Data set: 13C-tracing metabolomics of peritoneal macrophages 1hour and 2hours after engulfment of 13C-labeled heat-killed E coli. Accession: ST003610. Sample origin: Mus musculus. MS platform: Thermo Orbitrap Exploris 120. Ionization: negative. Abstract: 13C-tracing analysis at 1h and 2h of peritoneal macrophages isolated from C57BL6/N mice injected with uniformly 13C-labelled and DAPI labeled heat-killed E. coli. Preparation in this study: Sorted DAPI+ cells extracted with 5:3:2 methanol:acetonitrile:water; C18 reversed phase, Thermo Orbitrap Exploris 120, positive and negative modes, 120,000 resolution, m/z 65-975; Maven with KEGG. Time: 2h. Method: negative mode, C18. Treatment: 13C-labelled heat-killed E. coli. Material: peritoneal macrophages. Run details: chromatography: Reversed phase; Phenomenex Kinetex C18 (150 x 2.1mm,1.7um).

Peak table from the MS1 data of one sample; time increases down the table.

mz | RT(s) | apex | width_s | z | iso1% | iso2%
713.493 | 171 | 1.2e5 | 3 | - | - | -
187.098 | 171 | 1.2e5 | 10 | - | - | -
341.043 | 171 | 1.0e5 | 3 | - | - | -
829.570 | 171 | 8.7e4 | 2 | - | - | -
83.058 | 171 | 1.8e5 | 2 | - | - | -
793.558 | 171 | 1.8e5 | 22 | - | - | -
817.535 | 171 | 1.5e5 | 23 | - | - | -
778.576 | 171 | 1.5e5 | 4 | - | - | -
768.550 | 171 | 1.5e5 | 3 | - | - | -
688.482 | 171 | 1.5e5 | 5 | - | - | -
698.973 | 171 | 1.4e5 | 6 | - | - | -
278.055 | 171 | 1.4e5 | 5 | - | - | -
91.816 | 171 | 1.3e5 | 6 | - | - | -
338.237 | 171 | 1.3e5 | 14 | - | - | -
366.252 | 171 | 1.2e5 | 5 | - | - | -
471.264 | 171 | 1.0e5 | 3 | - | - | -
112.015 | 171 | 1.0e5 | 6 | - | - | -
513.303 | 171 | 8.9e4 | 2 | - | - | -
815.564 | 171 | 8.3e4 | 3 | - | - | -
509.387 | 171 | 3.3e5 | 8 | - | - | -
91.317 | 171 | 3.3e5 | 4 | - | - | -
483.328 | 171 | 3.3e5 | 2 | - | - | -
420.153 | 171 | 3.0e5 | 21 | - | - | -
596.348 | 171 | 2.0e5 | 2 | - | - | -
669.298 | 171 | 2.0e5 | 4 | - | - | -
715.512 | 171 | 1.8e5 | 8 | - | - | -
366.222 | 171 | 1.8e5 | 10 | - | - | -
377.086 | 171 | 1.3e5 | 5 | - | - | -
411.288 | 171 | 1.3e5 | 8 | - | - | -
309.174 | 171 | 1.3e5 | 9 | - | - | -
435.164 | 171 | 1.3e5 | 5 | - | - | -
185.075 | 171 | 1.2e5 | 6 | - | - | -
536.406 | 171 | 1.1e5 | 5 | - | - | -
454.274 | 171 | 1.1e5 | 4 | - | - | -
240.081 | 171 | 8.0e4 | 2 | - | - | -
586.363 | 171 | 2.2e5 | 2 | - | - | -
740.540 | 171 | 2.1e5 | 4 | - | - | -
591.336 | 171 | 1.9e5 | 6 | - | - | -
161.022 | 171 | 1.7e5 | 3 | - | - | -
127.341 | 171 | 1.6e5 | 4 | - | - | -
389.285 | 171 | 1.6e5 | 4 | - | - | -
518.281 | 171 | 1.5e5 | 12 | - | - | -
161.914 | 171 | 1.4e5 | 9 | - | - | -
575.249 | 171 | 1.3e5 | 4 | - | - | -
169.834 | 171 | 1.2e5 | 6 | - | - | -
573.323 | 171 | 1.2e5 | 3 | - | - | -
423.145 | 171 | 1.1e5 | 4 | - | - | -
275.059 | 171 | 1.1e5 | 13 | - | - | -
791.543 | 171 | 1.1e5 | 9 | - | - | -
446.171 | 171 | 1.0e5 | 2 | - | - | -
275.049 | 171 | 1.0e5 | 3 | - | - | -
791.403 | 171 | 1.0e5 | 3 | - | - | -
65.482 | 171 | 8.6e4 | 3 | - | - | -
123.902 | 172 | 4.0e5 | 42 | - | - | -
391.262 | 172 | 1.8e5 | 2 | - | - | -
735.479 | 172 | 1.6e5 | 9 | - | - | -
443.268 | 172 | 1.2e5 | 9 | - | - | -
547.235 | 172 | 1.1e5 | 5 | - | - | -
154.869 | 172 | 9.9e4 | 5 | - | - | -
597.368 | 172 | 8.6e4 | 7 | - | - | -
156.866 | 172 | 8.5e4 | 4 | - | - | -
248.582 | 172 | 1.9e5 | 7 | - | - | -
741.527 | 172 | 1.4e5 | 3 | - | - | -
315.254 | 172 | 1.3e5 | 17 | - | - | -
383.257 | 172 | 9.0e4 | 6 | - | - | -
160.868 | 172 | 1.4e5 | 7 | - | - | -
306.201 | 172 | 1.3e5 | 2 | - | - | -
819.496 | 172 | 1.1e5 | 2 | - | - | -
330.292 | 172 | 9.0e4 | 3 | - | - | -
711.980 | 173 | 1.6e5 | 5 | - | - | -
777.563 | 173 | 1.5e5 | 11 | - | - | -
728.560 | 173 | 1.1e5 | 3 | - | - | -
103.040 | 173 | 9.8e4 | 6 | - | - | -
344.170 | 173 | 1.7e5 | 3 | - | - | -
97.328 | 173 | 1.5e5 | 7 | - | - | -
737.491 | 173 | 1.5e5 | 4 | - | - | -
511.334 | 173 | 1.4e5 | 2 | - | - | -
112.999 | 173 | 1.3e5 | 2 | - | - | -
564.250 | 173 | 1.2e5 | 4 | - | - | -
298.157 | 173 | 1.2e5 | 18 | - | - | -
126.905 | 173 | 1.1e5 | 4 | - | - | -
525.357 | 173 | 1.0e5 | 2 | - | - | -
237.099 | 173 | 7.0e4 | 2 | - | - | -
135.971 | 173 | 2.1e5 | 6 | - | - | -
365.239 | 173 | 1.6e5 | 8 | - | - | -
734.436 | 173 | 1.3e5 | 3 | - | - | -
767.521 | 173 | 1.0e5 | 4 | - | - | -
745.559 | 173 | 9.6e4 | 2 | - | - | -
465.318 | 173 | 9.6e4 | 4 | - | - | -
160.038 | 174 | 1.3e5 | 9 | - | - | -
842.547 | 174 | 1.1e5 | 1 | - | - | -
736.529 | 174 | 7.1e4 | 3 | - | - | -
818.592 | 174 | 1.1e5 | 6 | - | - | -
823.442 | 174 | 1.0e5 | 5 | - | - | -
725.996 | 174 | 7.8e4 | 2 | - | - | -
367.216 | 174 | 6.7e4 | 2 | - | - | -
285.083 | 174 | 9.4e4 | 5 | - | - | -
699.478 | 174 | 3.5e5 | 3 | - | - | -
823.645 | 174 | 1.4e5 | 4 | - | - | -
83.025 | 174 | 1.2e5 | 2 | - | - | -
698.470 | 174 | 1.0e5 | 5 | - | - | -
365.233 | 174 | 8.3e4 | 4 | - | - | -
341.167 | 174 | 7.5e4 | 1 | - | - | -
389.286 | 175 | 1.4e5 | 3 | - | - | -
779.574 | 175 | 9.6e4 | 5 | - | - | -
372.294 | 175 | 6.4e4 | 2 | - | - | -
464.315 | 175 | 3.2e5 | 5 | - | - | -
125.900 | 175 | 1.5e5 | 9 | - | - | -
819.496 | 175 | 1.0e5 | 5 | - | - | -
154.869 | 175 | 9.6e4 | 2 | - | - | -
841.572 | 175 | 7.2e4 | 3 | - | - | -
509.381 | 175 | 3.3e5 | 8 | - | - | -
700.988 | 175 | 1.7e5 | 7 | - | - | -
127.341 | 175 | 1.5e5 | 2 | - | - | -
80.975 | 175 | 1.1e5 | 11 | - | - | -
91.816 | 175 | 1.1e5 | 5 | - | - | -
306.201 | 175 | 1.0e5 | 2 | - | - | -
711.979 | 175 | 1.0e5 | 2 | - | - | -
287.994 | 175 | 1.0e5 | 2 | - | - | -
539.326 | 175 | 8.4e4 | 2 | - | - | -
65.482 | 175 | 7.6e4 | 6 | - | - | -
389.326 | 175 | 2.8e5 | 4 | - | - | -
121.016 | 175 | 1.0e5 | 5 | - | - | -
411.233 | 175 | 7.6e4 | 3 | - | - | -
604.354 | 175 | 6.6e4 | 2 | - | - | -
267.233 | 176 | 1.5e5 | 5 | - | - | -
661.560 | 176 | 1.3e5 | 2 | - | - | -
686.972 | 176 | 1.2e5 | 8 | - | - | -
737.493 | 176 | 1.1e5 | 6 | - | - | -
127.897 | 176 | 1.1e5 | 2 | - | - | -
794.527 | 176 | 1.0e5 | 5 | - | - | -
780.569 | 176 | 9.0e4 | 6 | - | - | -
763.532 | 176 | 8.4e4 | 4 | - | - | -
536.406 | 176 | 8.1e4 | 4 | - | - | -
413.231 | 176 | 7.9e4 | 2 | - | - | -
367.242 | 176 | 4.8e5 | 2 | 1 | 24 | 30
80.280 | 176 | 1.9e5 | 22 | - | - | -
389.288 | 176 | 1.3e5 | 2 | - | - | -
725.495 | 176 | 1.1e5 | 4 | - | - | -
255.088 | 176 | 9.1e4 | 2 | - | - | -
588.359 | 176 | 8.9e4 | 2 | - | - | -
666.318 | 176 | 7.7e4 | 3 | - | - | -
91.317 | 176 | 3.0e5 | 6 | - | - | -
417.172 | 176 | 1.3e5 | 8 | - | - | -
713.494 | 176 | 1.1e5 | 3 | - | - | -
439.301 | 176 | 1.0e5 | 4 | - | - | -
80.391 | 176 | 8.5e4 | 17 | - | - | -
402.142 | 176 | 7.9e4 | 5 | - | - | -
391.289 | 176 | 7.6e4 | 3 | - | - | -
762.508 | 177 | 4.9e5 | 9 | 1 | 45 | -
83.025 | 177 | 3.5e5 | 1 | - | - | -
575.482 | 177 | 1.8e5 | 6 | - | - | -
484.331 | 177 | 1.2e5 | 3 | - | - | -
529.297 | 177 | 1.1e5 | 5 | - | - | -
761.516 | 177 | 1.0e5 | 2 | - | - | -
714.428 | 177 | 7.5e4 | 4 | - | - | -
389.334 | 177 | 6.9e4 | 2 | - | - | -
149.995 | 177 | 1.4e5 | 14 | - | - | -
112.999 | 177 | 1.0e5 | 5 | - | - | -
738.629 | 177 | 9.7e4 | 3 | - | - | -
815.564 | 177 | 8.7e4 | 6 | - | - | -
396.296 | 177 | 8.3e4 | 4 | - | - | -
389.292 | 177 | 2.9e5 | 4 | - | - | -
134.891 | 177 | 1.5e5 | 5 | - | - | -
365.294 | 177 | 1.1e5 | 2 | - | - | -
775.550 | 177 | 5.2e5 | 2 | 1 | 65 | -
134.897 | 177 | 3.5e5 | 2 | - | - | -
574.478 | 177 | 3.4e5 | 9 | - | - | -
444.263 | 177 | 2.4e5 | 8 | - | - | -
672.456 | 177 | 9.5e4 | 7 | 2 | 88 | -
533.393 | 177 | 9.1e4 | 5 | - | - | -
178.067 | 177 | 8.6e4 | 6 | - | - | -
367.246 | 178 | 3.2e5 | 10 | - | - | -
734.436 | 178 | 1.2e5 | 5 | - | - | -
349.073 | 178 | 9.3e4 | 2 | - | - | -
407.060 | 178 | 9.0e4 | 2 | - | - | -
166.994 | 178 | 7.0e4 | 2 | - | - | -
137.024 | 178 | 6.6e4 | 3 | - | - | -
96.020 | 178 | 6.5e4 | 2 | - | - | -
687.579 | 178 | 1.1e5 | 3 | - | - | -
261.985 | 178 | 9.0e4 | 3 | - | - | -
740.635 | 178 | 8.2e4 | 2 | - | - | -
801.565 | 178 | 2.8e5 | 3 | - | - | -
248.973 | 178 | 1.9e5 | 4 | - | - | -
112.015 | 178 | 1.1e5 | 2 | - | - | -
539.326 | 178 | 8.3e4 | 3 | - | - | -
393.278 | 178 | 1.4e5 | 9 | - | - | -
538.396 | 178 | 1.1e5 | 6 | - | - | -
285.083 | 178 | 9.5e4 | 1 | - | - | -
199.007 | 178 | 7.3e4 | 1 | - | - | -
389.293 | 179 | 2.5e5 | 8 | - | - | -
66.010 | 179 | 1.5e5 | 11 | - | - | -
423.145 | 179 | 1.1e5 | 9 | - | - | -
473.271 | 179 | 9.0e4 | 2 | - | - | -
114.020 | 179 | 7.8e4 | 10 | - | - | -
573.485 | 179 | 4.1e5 | 10 | - | - | -
762.585 | 179 | 1.2e5 | 4 | - | - | -
338.237 | 179 | 8.2e4 | 2 | - | - | -
737.625 | 179 | 7.3e4 | 5 | - | - | -
91.317 | 179 | 2.8e5 | 2 | - | - | -
127.341 | 179 | 1.4e5 | 4 | - | - | -
754.551 | 179 | 1.1e5 | 3 | - | - | -
727.548 | 179 | 9.5e4 | 6 | - | - | -
242.176 | 180 | 1.3e5 | 6 | - | - | -
377.298 | 180 | 1.3e5 | 4 | - | - | -
305.216 | 180 | 1.2e5 | 10 | - | - | -
306.201 | 180 | 1.1e5 | 4 | - | - | -
536.406 | 180 | 1.1e5 | 2 | - | - | -
126.905 | 180 | 1.0e5 | 9 | - | - | -
173.046 | 180 | 8.9e4 | 6 | - | - | -
127.841 | 180 | 7.3e4 | 9 | - | - | -
745.558 | 180 | 7.1e4 | 2 | - | - | -
699.980 | 180 | 1.4e5 | 10 | - | - | -
291.067 | 180 | 1.2e5 | 8 | - | - | -
823.441 | 180 | 1.1e5 | 10 | - | - | -
240.077 | 180 | 9.1e4 | 7 | - | - | -
673.481 | 180 | 7.8e4 | 5 | - | - | -
116.930 | 180 | 5.6e5 | 1 | - | - | -
116.932 | 180 | 2.2e5 | 1 | - | - | -
281.129 | 180 | 1.0e5 | 3 | - | - | -
501.248 | 180 | 1.0e5 | 2 | - | - | -
741.526 | 180 | 9.8e4 | 6 | - | - | -
217.854 | 180 | 9.8e4 | 4 | - | - | -
768.550 | 180 | 7.9e4 | 2 | - | - | -
740.500 | 180 | 7.9e4 | 3 | - | - | -
790.554 | 180 | 6.5e4 | 2 | - | - | -
115.004 | 180 | 1.2e5 | 3 | - | - | -
728.560 | 180 | 7.9e4 | 2 | - | - | -
369.268 | 181 | 5.5e5 | 2 | - | - | -
127.341 | 181 | 1.4e5 | 2 | - | - | -
511.334 | 181 | 1.2e5 | 3 | - | - | -
169.834 | 181 | 1.2e5 | 10 | - | - | -
725.522 | 181 | 9.3e4 | 16 | - | - | -
167.837 | 181 | 1.8e5 | 2 | - | - | -
515.362 | 181 | 1.1e5 | 2 | - | - | -
80.002 | 181 | 1.1e5 | 6 | - | - | -
100.934 | 181 | 1.0e5 | 5 | - | - | -
818.526 | 181 | 8.7e4 | 2 | - | - | -
514.369 | 181 | 8.3e4 | 3 | - | - | -
75.009 | 181 | 7.9e4 | 3 | - | - | -
365.251 | 181 | 5.5e5 | 12 | - | - | -
289.070 | 181 | 2.3e5 | 30 | - | - | -
134.891 | 181 | 2.3e5 | 2 | - | - | -
313.192 | 181 | 1.8e5 | 3 | - | - | -
160.868 | 181 | 1.3e5 | 5 | - | - | -
301.239 | 181 | 1.3e5 | 2 | - | - | -
672.958 | 181 | 9.9e4 | 3 | - | - | -
559.308 | 181 | 7.6e4 | 2 | - | - | -
667.314 | 181 | 7.3e4 | 2 | - | - | -
313.165 | 181 | 6.0e4 | 3 | - | - | -
511.473 | 181 | 5.1e5 | 2 | 1 | 24 | -
65.059 | 181 | 3.1e5 | 2 | - | - | -
561.438 | 181 | 2.8e5 | 2 | 1 | 44 | -
495.318 | 181 | 2.6e5 | 3 | - | - | -
613.560 | 181 | 9.0e4 | 7 | - | - | -
112.015 | 181 | 8.5e4 | 2 | - | - | -
65.170 | 182 | 1.2e5 | 2 | - | - | -
489.264 | 182 | 9.9e4 | 2 | - | - | -
336.966 | 182 | 7.4e4 | 2 | - | - | -
545.238 | 182 | 2.1e5 | 22 | - | - | -
418.344 | 182 | 1.4e5 | 3 | - | - | -
899.601 | 182 | 1.4e5 | 4 | - | - | -
343.181 | 182 | 9.7e4 | 6 | - | - | -
445.256 | 182 | 9.4e4 | 9 | - | - | -
91.317 | 182 | 2.8e5 | 4 | - | - | -
125.900 | 182 | 1.8e5 | 1 | - | - | -
573.323 | 182 | 1.2e5 | 3 | - | - | -
407.060 | 182 | 1.2e5 | 3 | - | - | -
377.086 | 182 | 1.2e5 | 11 | - | - | -
731.630 | 182 | 1.1e5 | 4 | - | - | -
700.989 | 182 | 9.7e4 | 3 | - | - | -
597.351 | 182 | 9.2e4 | 2 | - | - | -
715.423 | 182 | 8.8e4 | 7 | - | - | -
525.357 | 182 | 8.8e4 | 7 | - | - | -
501.229 | 182 | 7.7e4 | 6 | - | - | -
345.174 | 182 | 7.6e4 | 5 | - | - | -
840.531 | 182 | 7.4e4 | 2 | - | - | -
121.016 | 182 | 7.4e4 | 5 | - | - | -
96.922 | 182 | 7.3e4 | 2 | - | - | -
818.592 | 182 | 7.1e4 | 3 | - | - | -
369.268 | 182 | 5.1e5 | 4 | - | - | -
116.932 | 182 | 2.5e5 | 2 | - | - | -
780.568 | 182 | 1.2e5 | 2 | - | - | -
197.077 | 182 | 9.4e4 | 4 | - | - | -
187.061 | 182 | 9.4e4 | 6 | - | - | -
564.251 | 182 | 9.0e4 | 2 | - | - | -
806.487 | 182 | 8.5e4 | 3 | - | - | -
160.038 | 182 | 8.1e4 | 2 | - | - | -
798.558 | 182 | 7.8e4 | 2 | - | - | -
538.397 | 182 | 7.1e4 | 2 | - | - | -
725.494 | 182 | 6.8e4 | 3 | - | - | -
411.288 | 183 | 1.6e5 | 2 | - | - | -
738.629 | 183 | 9.7e4 | 3 | - | - | -
484.331 | 183 | 6.4e4 | 3 | - | - | -
116.926 | 183 | 2.7e5 | 12 | - | - | -
686.468 | 183 | 1.1e5 | 4 | - | - | -
834.529 | 183 | 9.7e4 | 3 | - | - | -
813.547 | 183 | 9.8e4 | 5 | - | - | -
383.257 | 183 | 7.7e4 | 6 | - | - | -
446.170 | 183 | 6.6e4 | 2 | - | - | -
389.326 | 184 | 1.8e5 | 2 | - | - | -
510.340 | 184 | 6.2e4 | 2 | - | - | -
822.438 | 184 | 2.1e5 | 18 | - | - | -
799.552 | 184 | 1.2e5 | 7 | - | - | -
736.528 | 184 | 8.8e4 | 2 | - | - | -
850.645 | 184 | 7.9e4 | 2 | - | - | -
740.540 | 184 | 7.5e4 | 4 | - | - | -
794.527 | 184 | 7.4e4 | 2 | - | - | -
868.607 | 184 | 7.2e4 | 2 | - | - | -
317.225 | 184 | 3.8e5 | 2 | 1 | 25 | 42
377.237 | 184 | 1.8e5 | 2 | - | - | -
681.543 | 184 | 1.4e5 | 4 | - | - | -
112.999 | 184 | 1.1e5 | 4 | - | - | -
199.007 | 184 | 1.0e5 | 4 | - | - | -
687.579 | 184 | 7.7e4 | 2 | - | - | -
468.290 | 184 | 5.9e4 | 3 | - | - | -
499.251 | 184 | 2.1e5 | 6 | - | - | -
311.981 | 184 | 1.4e5 | 4 | - | - | -
698.470 | 184 | 1.2e5 | 4 | - | - | -
715.512 | 184 | 1.2e5 | 6 | - | - | -
844.644 | 184 | 1.0e5 | 9 | - | - | -
712.988 | 184 | 9.2e4 | 2 | - | - | -
112.015 | 184 | 7.3e4 | 2 | - | - | -
135.042 | 185 | 1.3e5 | 7 | - | - | -
755.641 | 185 | 1.1e5 | 2 | - | - | -
714.428 | 185 | 1.1e5 | 4 | - | - | -
365.280 | 185 | 5.1e5 | 2 | - | - | -
365.285 | 185 | 2.5e5 | 8 | - | - | -
127.341 | 185 | 1.6e5 | 4 | - | - | -
160.868 | 185 | 1.3e5 | 9 | - | - | -
788.524 | 185 | 8.7e4 | 4 | - | - | -
650.521 | 185 | 8.5e4 | 4 | - | - | -
762.584 | 185 | 7.6e4 | 2 | - | - | -
728.560 | 185 | 7.5e4 | 1 | - | - | -
305.216 | 185 | 7.4e4 | 2 | - | - | -
91.317 | 185 | 2.7e5 | 7 | - | - | -
125.900 | 185 | 1.6e5 | 5 | - | - | -
770.512 | 185 | 1.3e5 | 7 | - | - | -
161.022 | 185 | 1.2e5 | 7 | - | - | -
818.592 | 185 | 1.1e5 | 2 | - | - | -
529.297 | 185 | 1.0e5 | 4 | - | - | -
398.258 | 185 | 8.6e4 | 3 | - | - | -
96.922 | 185 | 8.0e4 | 2 | - | - | -
115.004 | 185 | 7.5e4 | 2 | - | - | -
157.863 | 185 | 1.8e5 | 8 | - | - | -
712.486 | 185 | 1.4e5 | 4 | - | - | -
489.265 | 185 | 1.2e5 | 2 | - | - | -
779.577 | 185 | 1.1e5 | 3 | - | - | -
759.509 | 185 | 9.0e4 | 4 | - | - | -
445.248 | 185 | 8.9e4 | 4 | - | - | -
457.275 | 185 | 7.8e4 | 6 | - | - | -
367.216 | 185 | 6.3e4 | 3 | - | - | -
365.293 | 186 | 9.3e4 | 3 | - | - | -
794.529 | 186 | 8.0e4 | 3 | - | - | -
670.300 | 186 | 9.9e4 | 2 | - | - | -
411.234 | 186 | 9.5e4 | 8 | - | - | -
864.570 | 186 | 9.3e4 | 2 | - | - | -
798.558 | 186 | 7.9e4 | 2 | - | - | -
446.170 | 186 | 7.4e4 | 4 | - | - | -
75.009 | 186 | 6.6e4 | 4 | - | - | -
780.472 | 186 | 1.4e5 | 14 | - | - | -
185.075 | 187 | 1.3e5 | 4 | - | - | -
591.343 | 187 | 1.2e5 | 3 | - | - | -
595.371 | 187 | 1.0e5 | 2 | - | - | -
365.253 | 187 | 5.7e5 | 7 | - | - | -
509.342 | 187 | 2.2e5 | 2 | - | - | -
285.083 | 187 | 8.0e4 | 5 | - | - | -
484.331 | 187 | 7.5e4 | 3 | - | - | -
365.278 | 187 | 5.5e5 | 3 | - | - | -
83.025 | 187 | 4.6e5 | 3 | - | - | -
367.246 | 187 | 2.7e5 | 5 | - | - | -
134.891 | 187 | 1.5e5 | 3 | - | - | -
849.643 | 187 | 1.1e5 | 7 | - | - | -
91.816 | 187 | 9.9e4 | 4 | - | - | -
389.293 | 187 | 2.1e5 | 2 | - | - | -
161.914 | 187 | 2.0e5 | 9 | - | - | -
402.142 | 187 | 1.7e5 | 5 | - | - | -
168.989 | 187 | 1.3e5 | 10 | - | - | -
178.067 | 187 | 1.2e5 | 2 | - | - | -
847.564 | 187 | 1.1e5 | 2 | - | - | -
699.517 | 187 | 1.0e5 | 8 | - | - | -
293.175 | 187 | 9.0e4 | 4 | - | - | -
547.235 | 187 | 8.4e4 | 2 | - | - | -
382.264 | 187 | 6.9e4 | 3 | - | - | -
710.471 | 188 | 2.2e5 | 4 | - | - | -
307.264 | 188 | 1.7e5 | 3 | - | - | -
80.975 | 188 | 1.5e5 | 9 | - | - | -
80.002 | 188 | 1.0e5 | 8 | - | - | -
407.266 | 188 | 8.9e4 | 5 | - | - | -
737.493 | 188 | 7.3e4 | 5 | - | - | -
351.231 | 188 | 1.7e5 | 4 | - | - | -
351.088 | 188 | 8.3e4 | 1 | - | - | -
284.268 | 188 | 7.5e4 | 3 | - | - | -
780.568 | 188 | 1.2e5 | 8 | - | - | -
631.365 | 188 | 9.0e4 | 2 | - | - | -
365.280 | 188 | 5.3e5 | 5 | - | - | -
84.009 | 188 | 2.7e5 | 18 | - | - | -
381.240 | 188 | 1.1e5 | 3 | - | - | -
96.922 | 188 | 8.9e4 | 3 | - | - | -
753.548 | 188 | 8.0e4 | 3 | - | - | -
